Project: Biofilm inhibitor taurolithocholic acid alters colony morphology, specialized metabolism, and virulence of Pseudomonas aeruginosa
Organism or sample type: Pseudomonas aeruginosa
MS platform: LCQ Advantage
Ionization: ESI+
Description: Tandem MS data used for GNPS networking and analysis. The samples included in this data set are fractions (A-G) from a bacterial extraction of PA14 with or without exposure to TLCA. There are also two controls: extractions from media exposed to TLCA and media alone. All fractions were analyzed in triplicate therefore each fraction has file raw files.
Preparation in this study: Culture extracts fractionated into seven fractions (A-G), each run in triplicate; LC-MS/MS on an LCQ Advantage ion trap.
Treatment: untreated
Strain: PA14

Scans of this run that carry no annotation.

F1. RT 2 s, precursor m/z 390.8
top, 50-100%: 148.9, 278.7
high, 20-50%: 166.6
mid, 5-20%: 259.7, 260.5
low, 0-5%: 112.6, 120.8, 188.1, 257.7, 278.0

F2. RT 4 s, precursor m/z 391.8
top, 50-100%: 148.9, 278.7
high, 20-50%: 166.6, 260.4
mid, 5-20%: 259.6
low, 0-5%: 111.7, 112.6, 149.9, 277.7, 279.7

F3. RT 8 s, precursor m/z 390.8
top, 50-100%: 148.9, 166.7, 278.6
high, 20-50%: 260.5
mid, 5-20%: 259.5
low, 0-5%: 111.9, 112.6, 258.1, 277.8

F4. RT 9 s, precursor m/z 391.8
top, 50-100%: 148.8, 278.6
high, 20-50%: 166.7, 260.4
mid, 5-20%: 259.5
low, 0-5%: 112.4, 149.9, 261.4, 277.5, 279.6

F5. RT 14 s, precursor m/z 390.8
top, 50-100%: 148.9, 278.6
high, 20-50%: 166.6
mid, 5-20%: 112.3, 260.5
low, 0-5%: 147.6, 166.0, 258.6, 259.8

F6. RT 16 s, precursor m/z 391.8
top, 50-100%: 148.9, 278.6
high, 20-50%: 166.7, 260.2
mid, 5-20%: 112.3
low, 0-5%: 149.9, 166.1, 258.3, 277.8, 279.8

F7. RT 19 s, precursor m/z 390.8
top, 50-100%: 148.9, 278.6
high, 20-50%: 166.7
mid, 5-20%: 260.4
low, 0-5%: 111.8, 112.7, 149.6, 165.9, 222.8, 259.5

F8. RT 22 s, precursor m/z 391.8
top, 50-100%: 148.9, 278.7
high, 20-50%: 166.6, 260.4
mid, 5-20%: 259.4
low, 0-5%: 112.7, 149.8, 224.5, 258.0, 279.7

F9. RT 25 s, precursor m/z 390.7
top, 50-100%: 148.9, 278.7
high, 20-50%: 166.7
mid, 5-20%: 260.0, 260.6
low, 0-5%: 112.4, 149.8, 277.8, 359.0, 372.0

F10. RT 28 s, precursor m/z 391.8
top, 50-100%: 148.9, 278.7
high, 20-50%: 166.7, 260.5
mid, 5-20%: 259.8, 278.0, 279.6
low, 0-5%: 112.7, 149.8, 258.8

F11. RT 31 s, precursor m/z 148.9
top, 50-100%: 148.7
high, 20-50%: 106.7, 120.6
mid, 5-20%: 78.7, 116.4, 129.9, 130.9
low, 0-5%: 90.4

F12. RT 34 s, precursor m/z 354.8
top, 50-100%: 284.7, 354.8
mid, 5-20%: 266.9
low, 0-5%: 300.5
